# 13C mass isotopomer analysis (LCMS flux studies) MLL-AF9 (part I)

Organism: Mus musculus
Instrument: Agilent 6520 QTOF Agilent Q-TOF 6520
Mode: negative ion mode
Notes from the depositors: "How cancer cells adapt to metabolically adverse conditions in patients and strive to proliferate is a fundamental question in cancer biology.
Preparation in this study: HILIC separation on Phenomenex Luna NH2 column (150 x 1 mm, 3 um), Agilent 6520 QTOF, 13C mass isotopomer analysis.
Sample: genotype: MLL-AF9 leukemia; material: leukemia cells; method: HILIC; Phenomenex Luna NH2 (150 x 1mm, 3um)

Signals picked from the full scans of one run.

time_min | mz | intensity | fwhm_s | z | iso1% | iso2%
1.43 | 629.492 | 6.0e3 | 55 | 1 | 46 | -
1.44 | 750.543 | 3.7e4 | 53 | - | - | -
1.48 | 700.527 | 3.3e4 | 60 | 1 | 46 | 15
1.49 | 751.547 | 1.8e4 | 54 | 1 | 32 | 10
1.49 | 819.629 | 1.1e4 | 70 | - | - | -
1.49 | 726.543 | 1.0e4 | 44 | 1 | 53 | -
1.53 | 449.172 | 1.5e4 | 5 | 1 | 34 | 38
1.53 | 473.216 | 6.4e3 | 6 | 1 | 37 | -
1.53 | 421.142 | 6.1e3 | 6 | - | - | -
1.59 | 247.040 | 1.9e4 | 9 | 1 | 11 | -
1.59 | 210.930 | 6.8e3 | 4 | - | - | -
1.59 | 388.130 | 6.1e3 | 9 | - | - | -
1.63 | 172.957 | 1.4e4 | 9 | - | - | -
1.63 | 286.911 | 7.9e3 | 9 | - | - | -
1.64 | 232.924 | 2.2e4 | 9 | - | - | -
1.64 | 208.933 | 1.5e4 | 9 | - | - | -
1.64 | 128.892 | 1.0e4 | 6 | - | - | -
1.64 | 130.889 | 9.7e3 | 6 | - | - | -
1.64 | 217.002 | 9.5e3 | 12 | 1 | 9 | -
1.64 | 154.946 | 7.5e3 | 9 | - | - | -
1.64 | 210.933 | 6.4e3 | 4 | - | - | -
1.71 | 539.251 | 2.4e4 | 7 | 1 | 30 | 15
1.74 | 497.249 | 7.0e3 | 8 | 1 | 35 | -
1.78 | 497.253 | 6.5e3 | 12 | 1 | 38 | 50
1.83 | 671.267 | 2.4e4 | 15 | 1 | 36 | 40
1.84 | 473.217 | 6.6e4 | 16 | 1 | 31 | 7
1.86 | 695.312 | 1.7e4 | 13 | 1 | 38 | 14
1.86 | 465.164 | 6.5e3 | 13 | 1 | 40 | -
1.88 | 389.290 | 4.6e5 | 17 | 1 | 22 | 5
1.88 | 445.186 | 6.2e4 | 16 | 1 | 25 | 6
1.88 | 449.172 | 4.2e4 | 23 | 1 | 28 | 39
1.88 | 431.303 | 2.5e4 | 13 | 1 | 30 | -
1.88 | 407.256 | 2.3e4 | 16 | 1 | 27 | -
1.88 | 409.267 | 1.8e4 | 25 | - | - | -
1.88 | 715.608 | 9.8e3 | 22 | 1 | 52 | -
1.88 | 205.158 | 8.0e3 | 14 | 1 | 18 | -
1.89 | 283.263 | 2.4e5 | 19 | 1 | 19 | 2
1.89 | 421.142 | 3.9e4 | 25 | 1 | 29 | 36
1.89 | 255.232 | 3.8e4 | 15 | 1 | 19 | -
1.89 | 742.539 | 1.6e4 | 14 | 1 | 49 | 21
1.91 | 415.305 | 1.9e4 | 16 | 1 | 29 | -
1.91 | 433.315 | 1.4e4 | 14 | - | - | -
1.93 | 750.544 | 7.5e4 | 15 | 1 | 45 | 13
1.93 | 700.528 | 5.9e4 | 15 | 1 | 46 | -
1.93 | 726.543 | 2.8e4 | 14 | 1 | 43 | -
1.93 | 728.558 | 2.5e4 | 16 | 1 | 43 | 19
1.96 | 564.343 | 1.1e4 | 12 | 1 | 39 | -
1.98 | 417.320 | 4.5e6 | 21 | 1 | 25 | 4
1.98 | 59.014 | 5.8e5 | 21 | 1 | 2 | -
1.99 | 445.352 | 5.1e4 | 11 | 1 | 28 | -
1.99 | 551.343 | 8.9e3 | 10 | 1 | 47 | 28
2.01 | 680.568 | 3.1e4 | 28 | 1 | 55 | -
2.01 | 625.503 | 9.0e3 | 8 | - | - | -
2.01 | 806.592 | 9.0e3 | 24 | 1 | 48 | -
2.03 | 653.530 | 1.3e4 | 7 | - | - | -
2.03 | 708.646 | 1.1e4 | 17 | 1 | 51 | 31
2.03 | 703.558 | 7.5e3 | 12 | - | - | -
2.03 | 654.545 | 7.3e3 | 7 | - | - | -
2.03 | 834.624 | 7.2e3 | 28 | 1 | 60 | 48
2.04 | 403.306 | 4.2e4 | 27 | 1 | 31 | 12
2.04 | 846.648 | 2.7e4 | 18 | 1 | 54 | -
2.04 | 601.461 | 2.4e4 | 8 | - | - | -
2.04 | 844.641 | 1.5e4 | 29 | 1 | 61 | -
2.04 | 822.585 | 1.5e4 | 16 | 1 | 52 | 48
2.04 | 687.404 | 6.3e3 | 9 | 1 | 40 | 37
2.06 | 818.628 | 2.5e4 | 21 | 1 | 55 | 50
2.06 | 604.525 | 2.1e4 | 14 | 1 | 42 | 20
2.06 | 611.362 | 1.7e4 | 14 | 1 | 52 | 31
2.06 | 239.059 | 1.2e4 | 24 | 1 | 23 | -
2.06 | 165.040 | 1.0e4 | 25 | 1 | 17 | 10
2.06 | 223.027 | 1.0e4 | 25 | 1 | 23 | 19
2.06 | 790.598 | 6.3e3 | 25 | 1 | 56 | 56
2.06 | 379.261 | 6.0e3 | 31 | - | - | -
2.08 | 365.245 | 1.5e5 | 30 | 1 | 21 | 36
2.08 | 629.488 | 5.0e4 | 11 | - | - | -
2.08 | 602.527 | 4.6e4 | 14 | - | - | -
2.08 | 631.504 | 3.1e4 | 11 | 1 | 42 | 30
2.08 | 491.344 | 2.1e4 | 11 | 1 | 40 | 20
2.08 | 867.187 | 7.5e3 | 10 | 1 | 77 | 98
2.08 | 692.644 | 7.2e3 | 10 | - | - | -
2.08 | 313.079 | 6.9e3 | 24 | - | - | -
2.09 | 627.478 | 3.8e4 | 10 | - | - | -
2.09 | 706.633 | 1.5e4 | 24 | - | - | -
2.11 | 393.277 | 4.5e6 | 17 | 1 | 22 | 34
2.13 | 527.318 | 1.8e4 | 13 | 1 | 40 | 51
2.13 | 587.321 | 1.7e4 | 16 | 1 | 46 | 57
2.13 | 1017.226 | 1.4e4 | 10 | 1 | 71 | 55
2.13 | 1015.228 | 1.1e4 | 10 | 1 | 98 | -
2.14 | 402.314 | 8.3e3 | 18 | - | - | -
2.14 | 665.544 | 6.3e3 | 12 | - | - | -
2.16 | 655.509 | 4.1e4 | 14 | - | - | -
2.16 | 688.613 | 1.4e4 | 21 | - | - | -
2.16 | 663.537 | 1.3e4 | 18 | - | - | -
2.16 | 632.533 | 1.1e4 | 4 | - | - | -
2.16 | 842.636 | 8.4e3 | 22 | - | - | -
2.16 | 689.575 | 8.0e3 | 6 | - | - | -
2.16 | 707.631 | 7.4e3 | 17 | - | - | -
2.18 | 653.497 | 1.8e4 | 7 | - | - | -
2.18 | 733.576 | 9.2e3 | 20 | 1 | 52 | 46
2.19 | 421.309 | 8.7e4 | 17 | 1 | 26 | 35
2.21 | 473.385 | 1.6e4 | 15 | 1 | 28 | 9
2.24 | 691.568 | 9.2e3 | 9 | - | - | -
2.26 | 682.593 | 2.4e5 | 17 | 1 | 49 | -
2.26 | 449.341 | 9.7e4 | 11 | 1 | 27 | 35
2.26 | 955.976 | 3.7e4 | 15 | 1 | 19 | 35
2.26 | 662.557 | 1.8e4 | 6 | - | - | -
2.26 | 996.014 | 1.2e4 | 22 | 1 | 24 | -
2.28 | 684.601 | 1.8e5 | 20 | 1 | 41 | 30
2.28 | 659.548 | 1.2e5 | 15 | 1 | 44 | 40
2.28 | 656.575 | 8.7e4 | 15 | 1 | 51 | -
2.28 | 658.584 | 7.4e4 | 16 | - | - | -
2.28 | 677.550 | 6.0e4 | 16 | 1 | 52 | 56
2.28 | 668.608 | 4.8e4 | 14 | 1 | 45 | 52
2.28 | 642.592 | 2.0e4 | 20 | 1 | 42 | 35
2.28 | 233.154 | 2.0e4 | 5 | - | - | -
2.28 | 395.095 | 1.0e4 | 5 | - | - | -
2.28 | 119.036 | 8.9e3 | 12 | - | - | -
2.28 | 614.563 | 8.1e3 | 13 | - | - | -
2.28 | 692.627 | 6.7e3 | 11 | - | - | -
2.28 | 635.486 | 6.7e3 | 5 | 1 | 51 | -
2.28 | 705.556 | 6.6e3 | 15 | - | - | -
2.28 | 640.578 | 6.5e3 | 12 | - | - | -
2.28 | 685.433 | 6.3e3 | 5 | - | - | -
2.29 | 441.134 | 2.5e5 | 7 | 1 | 31 | 42
2.29 | 666.600 | 4.9e4 | 9 | 1 | 45 | -
2.29 | 635.211 | 2.2e4 | 9 | 1 | 47 | 53
2.29 | 515.153 | 1.1e4 | 8 | 1 | 40 | 56
2.29 | 323.073 | 9.2e3 | 8 | - | - | -
2.29 | 641.572 | 7.6e3 | 23 | - | - | -
2.31 | 405.156 | 6.3e4 | 9 | 1 | 32 | 13
2.31 | 467.313 | 2.5e4 | 37 | 1 | 32 | 38
2.31 | 285.099 | 1.7e4 | 10 | 1 | 25 | 12
2.31 | 701.584 | 1.3e4 | 12 | - | - | -
2.31 | 271.101 | 1.2e4 | 9 | - | - | -
2.31 | 501.100 | 1.2e4 | 6 | 1 | 31 | 56
2.31 | 465.300 | 1.2e4 | 8 | - | - | -
2.31 | 599.233 | 1.1e4 | 24 | 1 | 53 | 24
2.31 | 479.175 | 7.5e3 | 10 | 1 | 36 | 21
2.33 | 519.111 | 3.8e4 | 5 | 1 | 37 | 47
2.33 | 528.289 | 2.7e4 | 5 | 1 | 26 | -
2.33 | 235.181 | 1.7e4 | 4 | - | - | -
2.33 | 271.099 | 1.6e4 | 9 | - | - | -
2.33 | 419.322 | 1.3e4 | 4 | - | - | -
2.33 | 325.034 | 1.1e4 | 8 | 1 | 18 | 40
2.33 | 690.636 | 1.0e4 | 6 | - | - | -
2.33 | 319.095 | 9.9e3 | 6 | - | - | -
2.33 | 525.145 | 8.2e3 | 4 | 1 | 45 | -
2.33 | 271.154 | 8.1e3 | 5 | - | - | -
2.33 | 708.645 | 7.5e3 | 3 | - | - | -
2.34 | 530.302 | 2.8e5 | 7 | 1 | 25 | 38
2.34 | 554.346 | 1.5e5 | 5 | 1 | 28 | -
2.34 | 556.323 | 8.1e4 | 6 | 1 | 30 | -
2.34 | 480.310 | 6.0e4 | 5 | 1 | 27 | 10
2.34 | 580.361 | 3.8e4 | 4 | 1 | 34 | -
2.34 | 506.324 | 1.6e4 | 5 | 1 | 28 | -
2.34 | 502.272 | 1.5e4 | 6 | 1 | 30 | -
2.34 | 255.232 | 1.5e4 | 7 | 1 | 21 | -
2.34 | 552.331 | 1.3e4 | 5 | 1 | 29 | -
2.34 | 526.317 | 9.5e3 | 4 | - | - | -
2.34 | 335.090 | 8.7e3 | 4 | - | - | -
2.34 | 1025.640 | 8.1e3 | 5 | 1 | 56 | 57
2.34 | 391.288 | 7.1e3 | 5 | - | - | -
2.34 | 514.308 | 6.2e3 | 6 | - | - | -
2.36 | 558.332 | 1.4e5 | 7 | 1 | 29 | 40
2.36 | 582.377 | 7.1e4 | 6 | 1 | 30 | 16
2.36 | 540.365 | 4.3e4 | 6 | 1 | 33 | -
2.36 | 508.340 | 2.7e4 | 7 | 1 | 31 | 16
2.36 | 542.340 | 2.5e4 | 7 | 1 | 32 | -
2.36 | 566.380 | 1.3e4 | 5 | 1 | 35 | -
2.36 | 1053.666 | 8.7e3 | 6 | 1 | 55 | 58
2.36 | 492.347 | 6.6e3 | 8 | 1 | 33 | -
2.38 | 516.322 | 8.2e4 | 7 | 1 | 27 | 39
2.38 | 388.154 | 2.6e4 | 7 | 1 | 28 | -
2.38 | 466.329 | 2.2e4 | 6 | - | - | -
2.39 | 544.347 | 2.2e4 | 5 | 1 | 27 | 31
2.39 | 332.058 | 1.7e4 | 7 | - | - | -
2.41 | 334.057 | 8.1e3 | 6 | - | - | -
2.43 | 818.625 | 1.2e4 | 21 | - | - | -
2.43 | 277.058 | 1.1e4 | 8 | - | - | -
2.43 | 782.511 | 8.3e3 | 16 | 1 | 49 | -
2.44 | 742.537 | 6.3e3 | 28 | 1 | 44 | 26
2.44 | 820.620 | 6.1e3 | 20 | - | - | -
2.46 | 750.543 | 3.1e4 | 31 | 1 | 48 | 17
2.48 | 700.528 | 2.6e4 | 31 | 1 | 46 | 20
2.48 | 842.626 | 9.3e3 | 20 | 1 | 53 | 80
2.49 | 819.629 | 6.7e3 | 19 | - | - | -
2.51 | 111.019 | 8.0e3 | 14 | 1 | 12 | 9
2.51 | 808.535 | 6.3e3 | 21 | 1 | 48 | -
2.54 | 248.972 | 3.8e4 | 46 | - | - | -
2.56 | 421.226 | 1.1e5 | 6 | 1 | 21 | 8
2.56 | 421.300 | 2.8e4 | 4 | 1 | 24 | 28
2.56 | 335.226 | 9.3e3 | 7 | 1 | 20 | -
2.56 | 445.351 | 7.6e3 | 16 | - | - | -
2.57 | 321.210 | 1.2e4 | 6 | 1 | 19 | -
2.59 | 381.240 | 1.1e4 | 7 | 1 | 26 | 8
2.59 | 307.193 | 1.1e4 | 7 | 1 | 17 | -
2.59 | 337.205 | 7.6e3 | 6 | 1 | 24 | -
2.59 | 770.481 | 6.1e3 | 16 | 1 | 45 | 48
2.62 | 367.232 | 1.8e4 | 6 | 1 | 26 | -
2.64 | 865.501 | 9.0e4 | 8 | 1 | 55 | 24
2.64 | 293.177 | 3.7e4 | 7 | 1 | 17 | 7
2.66 | 353.211 | 2.1e4 | 9 | 1 | 20 | 7
2.67 | 465.302 | 1.6e4 | 8 | 1 | 32 | 13
2.67 | 279.162 | 8.7e3 | 7 | 1 | 18 | 8
2.67 | 810.537 | 6.9e3 | 49 | 1 | 54 | 53
2.71 | 841.502 | 8.8e3 | 10 | 1 | 55 | -
2.71 | 710.453 | 7.3e3 | 20 | - | - | -
2.72 | 339.199 | 5.1e5 | 8 | 1 | 21 | 7
2.72 | 265.147 | 8.3e4 | 7 | 1 | 14 | 7
2.72 | 429.078 | 1.6e4 | 7 | 1 | 26 | 9
2.72 | 397.158 | 6.1e3 | 7 | - | - | -
2.74 | 791.487 | 2.4e4 | 10 | 1 | 47 | -
2.74 | 736.471 | 6.9e3 | 30 | - | - | -
2.77 | 325.183 | 8.3e5 | 8 | 1 | 20 | 6
2.77 | 383.141 | 7.9e3 | 8 | 1 | 28 | -
2.79 | 183.011 | 5.2e4 | 12 | 1 | 14 | 6
2.79 | 817.503 | 2.2e4 | 10 | 1 | 50 | -
2.79 | 569.251 | 8.2e3 | 9 | 1 | 58 | -
2.81 | 500.276 | 2.2e4 | 9 | 1 | 30 | 14
2.82 | 311.168 | 9.5e5 | 8 | 1 | 19 | 6
2.82 | 369.126 | 8.6e3 | 8 | 1 | 21 | 40
2.82 | 460.283 | 6.4e3 | 10 | 1 | 33 | -
2.84 | 555.237 | 1.4e4 | 9 | - | - | -
2.84 | 556.240 | 9.5e3 | 9 | 1 | 55 | 44
2.84 | 337.183 | 7.4e3 | 10 | 1 | 29 | -
2.86 | 462.298 | 4.6e4 | 10 | 1 | 28 | -
2.87 | 476.277 | 1.6e4 | 10 | 1 | 26 | -
2.89 | 297.152 | 3.6e5 | 8 | 1 | 18 | 6
2.89 | 436.282 | 1.6e5 | 9 | 1 | 24 | -
2.89 | 478.292 | 6.1e4 | 10 | 1 | 26 | -
2.89 | 541.222 | 9.8e3 | 8 | - | - | -
2.89 | 542.225 | 6.1e3 | 8 | 1 | 51 | -
2.92 | 243.061 | 1.2e4 | 27 | - | - | -
2.92 | 323.168 | 9.9e3 | 9 | 1 | 24 | -
2.92 | 717.471 | 8.2e3 | 11 | 1 | 44 | 22
2.94 | 452.277 | 9.9e4 | 10 | 1 | 24 | 7
2.94 | 464.313 | 7.8e4 | 12 | 1 | 28 | -
2.94 | 450.267 | 1.1e4 | 7 | - | - | -
2.94 | 743.491 | 8.7e3 | 11 | 1 | 50 | -
2.96 | 480.308 | 2.4e5 | 11 | 1 | 25 | 6
2.96 | 279.038 | 2.9e4 | 24 | - | - | -
2.96 | 283.134 | 7.8e3 | 10 | 1 | 20 | -
2.96 | 538.267 | 7.5e3 | 13 | 1 | 36 | 40
2.96 | 302.065 | 6.5e3 | 30 | - | - | -
2.97 | 793.502 | 2.6e4 | 14 | 1 | 52 | -
2.97 | 281.039 | 1.6e4 | 23 | - | - | -
2.97 | 283.135 | 6.9e3 | 8 | 1 | 23 | -
2.97 | 770.507 | 6.8e3 | 18 | - | - | -
2.99 | 819.518 | 1.4e5 | 12 | 1 | 51 | 17
2.99 | 280.041 | 1.3e4 | 25 | - | - | -
3.01 | 438.296 | 2.1e4 | 14 | 1 | 26 | 15
3.01 | 282.044 | 9.0e3 | 24 | - | - | -
3.01 | 309.153 | 8.5e3 | 10 | 1 | 22 | -
3.02 | 209.084 | 1.7e4 | 10 | 1 | 12 | 10
3.06 | 466.328 | 1.3e4 | 10 | 1 | 34 | 19
3.07 | 327.233 | 1.5e4 | 11 | 1 | 26 | -
3.09 | 329.250 | 6.7e3 | 12 | 1 | 29 | -
3.14 | 795.518 | 1.6e4 | 21 | 1 | 59 | -
3.17 | 303.232 | 3.3e4 | 12 | 1 | 21 | -
3.19 | 363.325 | 1.3e4 | 12 | 1 | 27 | -
3.19 | 307.263 | 1.2e4 | 11 | 1 | 23 | -
3.19 | 309.278 | 1.1e4 | 12 | 1 | 22 | -
3.19 | 207.138 | 8.1e3 | 11 | 1 | 13 | -
3.21 | 745.502 | 4.9e4 | 17 | 1 | 44 | 17
3.21 | 719.486 | 1.3e4 | 17 | 1 | 43 | -
3.21 | 727.545 | 7.3e3 | 88 | - | - | -
3.21 | 374.297 | 7.0e3 | 14 | 1 | 27 | -
3.21 | 299.258 | 6.4e3 | 14 | 1 | 24 | -
3.22 | 379.250 | 1.1e4 | 13 | 1 | 25 | 14
3.24 | 283.263 | 1.2e6 | 12 | 1 | 20 | 3
3.24 | 281.248 | 1.9e5 | 13 | 1 | 20 | -
3.26 | 311.294 | 1.8e4 | 13 | 1 | 23 | 5
3.26 | 373.294 | 1.8e4 | 14 | - | - | -
3.27 | 279.232 | 3.1e4 | 12 | 1 | 20 | -
3.27 | 269.247 | 1.9e4 | 14 | 1 | 19 | -
3.27 | 319.238 | 8.7e3 | 13 | - | - | -
3.29 | 726.542 | 1.5e4 | 88 | - | - | -
3.32 | 255.232 | 7.6e5 | 13 | 1 | 17 | 3
3.32 | 771.517 | 3.7e4 | 19 | 1 | 47 | 15
3.32 | 259.244 | 1.0e4 | 14 | - | - | -
3.32 | 261.251 | 8.2e3 | 13 | 1 | 31 | -
3.34 | 769.504 | 1.2e4 | 19 | - | - | -
3.34 | 351.219 | 6.8e3 | 13 | 1 | 22 | -
3.36 | 253.216 | 5.1e4 | 14 | 1 | 20 | -
3.39 | 241.216 | 1.8e4 | 14 | 1 | 19 | -
3.39 | 797.535 | 7.3e3 | 30 | 1 | 63 | 25
3.39 | 473.382 | 7.0e3 | 29 | - | - | -
3.41 | 365.341 | 2.3e4 | 17 | 1 | 28 | -
3.41 | 449.338 | 1.6e4 | 39 | - | - | -
3.41 | 451.336 | 6.2e3 | 35 | - | - | -
3.44 | 555.272 | 8.3e3 | 14 | 1 | 33 | -
3.46 | 822.567 | 1.4e4 | 52 | 1 | 55 | -
3.46 | 511.301 | 9.5e3 | 17 | - | - | -
3.47 | 509.287 | 1.8e4 | 16 | 1 | 33 | -
3.47 | 339.325 | 7.7e3 | 21 | - | - | -
3.49 | 227.200 | 5.2e4 | 16 | 1 | 17 | 6
3.49 | 353.047 | 6.2e3 | 13 | 1 | 25 | -
3.52 | 712.470 | 1.2e4 | 28 | 1 | 40 | 51
3.52 | 824.571 | 6.7e3 | 58 | 1 | 43 | -
3.57 | 483.271 | 8.2e3 | 18 | 1 | 30 | 19
3.59 | 217.038 | 6.2e4 | 57 | - | - | -
3.61 | 219.036 | 2.2e4 | 56 | - | - | -
3.62 | 213.185 | 8.5e3 | 18 | 1 | 16 | -
3.64 | 762.526 | 1.0e4 | 30 | 1 | 46 | -
3.66 | 738.485 | 3.2e4 | 30 | 1 | 44 | 47
3.67 | 243.159 | 1.1e4 | 20 | - | - | -
3.69 | 719.486 | 8.9e3 | 21 | - | - | -
3.69 | 741.489 | 6.2e3 | 33 | - | - | -
3.72 | 199.169 | 1.2e4 | 19 | 1 | 16 | -
3.77 | 788.538 | 9.5e3 | 37 | 1 | 50 | -
3.81 | 764.501 | 3.2e4 | 39 | 1 | 44 | 48
3.81 | 747.516 | 1.7e4 | 28 | 1 | 47 | 21
3.82 | 774.536 | 2.2e4 | 31 | 1 | 38 | 14
3.89 | 130.086 | 1.4e5 | 34 | 1 | 8 | -
3.91 | 773.533 | 4.5e4 | 29 | - | - | -
4.01 | 293.175 | 1.9e4 | 23 | 1 | 21 | -
4.07 | 171.138 | 1.2e4 | 25 | - | - | -
4.12 | 367.356 | 1.0e4 | 32 | 1 | 29 | -
4.29 | 157.122 | 4.9e4 | 26 | 1 | 11 | -
4.29 | 407.155 | 6.7e3 | 63 | - | - | -
4.32 | 790.519 | 7.0e3 | 73 | - | - | -
4.34 | 465.164 | 2.5e4 | 63 | - | - | -
4.37 | 207.011 | 1.4e4 | 20 | - | - | -
4.37 | 285.098 | 9.9e3 | 67 | - | - | -
4.39 | 599.231 | 1.4e4 | 70 | - | - | -
4.39 | 466.164 | 9.3e3 | 61 | - | - | -
4.41 | 271.100 | 7.0e3 | 68 | - | - | -
4.44 | 600.233 | 7.3e3 | 69 | - | - | -
4.49 | 333.090 | 1.2e5 | 28 | 1 | 20 | 7
4.49 | 405.154 | 4.8e4 | 64 | 1 | 34 | -
4.49 | 525.142 | 8.7e3 | 54 | - | - | -
4.51 | 192.048 | 1.4e5 | 27 | - | - | -
4.51 | 289.100 | 3.0e4 | 28 | 1 | 20 | 8
4.51 | 369.067 | 8.5e3 | 28 | 1 | 23 | -
4.52 | 194.047 | 6.7e3 | 29 | - | - | -
4.56 | 193.051 | 1.8e4 | 29 | - | - | -
4.56 | 143.106 | 8.6e3 | 31 | - | - | -
4.69 | 164.070 | 4.4e4 | 25 | 1 | 11 | 2
4.69 | 491.340 | 7.4e3 | 38 | - | - | -
4.72 | 116.071 | 1.3e4 | 36 | - | - | -
4.94 | 883.533 | 4.6e4 | 35 | 1 | 52 | -
4.94 | 857.518 | 4.0e4 | 35 | - | - | -
4.96 | 203.081 | 1.3e4 | 19 | 1 | 15 | -
4.99 | 858.521 | 2.0e4 | 37 | - | - | -
5.04 | 747.517 | 5.7e4 | 45 | 1 | 47 | -
5.06 | 597.303 | 1.0e4 | 39 | - | - | -
5.07 | 750.529 | 6.7e3 | 53 | - | - | -
5.11 | 808.509 | 1.2e4 | 41 | 1 | 47 | 19
5.11 | 148.043 | 8.2e3 | 31 | 1 | 11 | -
5.14 | 833.518 | 5.9e4 | 37 | 1 | 49 | 22
5.14 | 749.526 | 1.3e4 | 51 | - | - | -
5.16 | 807.502 | 2.3e4 | 39 | - | - | -
5.19 | 859.532 | 2.5e4 | 44 | - | - | -
5.19 | 179.055 | 6.6e3 | 53 | - | - | -
5.21 | 599.318 | 4.1e4 | 36 | 1 | 31 | -
5.21 | 182.012 | 1.5e4 | 40 | - | - | -
5.26 | 860.538 | 1.2e4 | 45 | - | - | -
5.26 | 774.537 | 8.7e3 | 54 | - | - | -
5.29 | 125.017 | 1.2e4 | 29 | - | - | -
5.31 | 773.533 | 1.7e4 | 47 | - | - | -
5.31 | 762.580 | 1.2e4 | 43 | - | - | -
5.32 | 738.539 | 4.0e4 | 45 | - | - | -
5.34 | 687.545 | 9.5e3 | 42 | 1 | 42 | -
5.34 | 228.080 | 7.4e3 | 27 | - | - | -
5.36 | 761.578 | 2.4e4 | 40 | - | - | -
5.36 | 869.554 | 1.0e4 | 42 | 1 | 51 | -
5.37 | 737.536 | 8.5e4 | 43 | - | - | -
5.37 | 775.547 | 1.4e4 | 58 | - | - | -
5.37 | 477.370 | 8.1e3 | 39 | - | - | -
5.37 | 843.542 | 7.2e3 | 57 | - | - | -
5.39 | 763.584 | 6.1e3 | 52 | - | - | -
5.41 | 215.032 | 1.3e4 | 44 | - | - | -
5.42 | 739.539 | 4.0e4 | 46 | - | - | -
5.42 | 740.530 | 2.0e4 | 64 | - | - | -
5.42 | 776.549 | 8.2e3 | 63 | - | - | -
5.51 | 135.030 | 3.6e4 | 29 | - | - | -
5.52 | 734.534 | 4.2e4 | 65 | - | - | -
5.52 | 741.537 | 9.3e3 | 67 | - | - | -
5.54 | 657.577 | 6.2e3 | 227 | - | - | -
5.59 | 805.986 | 9.9e3 | 7 | 1 | 17 | -
5.61 | 114.055 | 2.9e4 | 38 | - | - | -
5.61 | 996.012 | 1.4e4 | 9 | 1 | 24 | 6
5.64 | 736.535 | 2.5e4 | 71 | - | - | -
5.67 | 717.436 | 6.7e3 | 54 | - | - | -
5.69 | 715.434 | 1.5e4 | 51 | - | - | -
5.74 | 735.537 | 1.9e4 | 67 | - | - | -
5.76 | 656.574 | 1.3e4 | 194 | - | - | -
5.77 | 658.581 | 1.1e4 | 220 | - | - | -
5.77 | 716.440 | 7.7e3 | 47 | - | - | -
5.82 | 742.534 | 7.9e3 | 116 | - | - | -
5.92 | 910.553 | 6.0e3 | 42 | - | - | -
5.99 | 909.550 | 1.0e4 | 40 | - | - | -
6.04 | 716.518 | 7.1e3 | 65 | - | - | -
6.07 | 766.516 | 7.8e4 | 62 | - | - | -
6.09 | 768.516 | 3.6e4 | 62 | 1 | 40 | -
6.12 | 767.519 | 3.6e4 | 63 | - | - | -
6.14 | 791.562 | 1.4e4 | 66 | - | - | -
6.19 | 790.559 | 2.7e4 | 69 | - | - | -
6.54 | 130.050 | 4.6e4 | 49 | - | - | -
6.56 | 192.065 | 1.4e4 | 15 | - | - | -
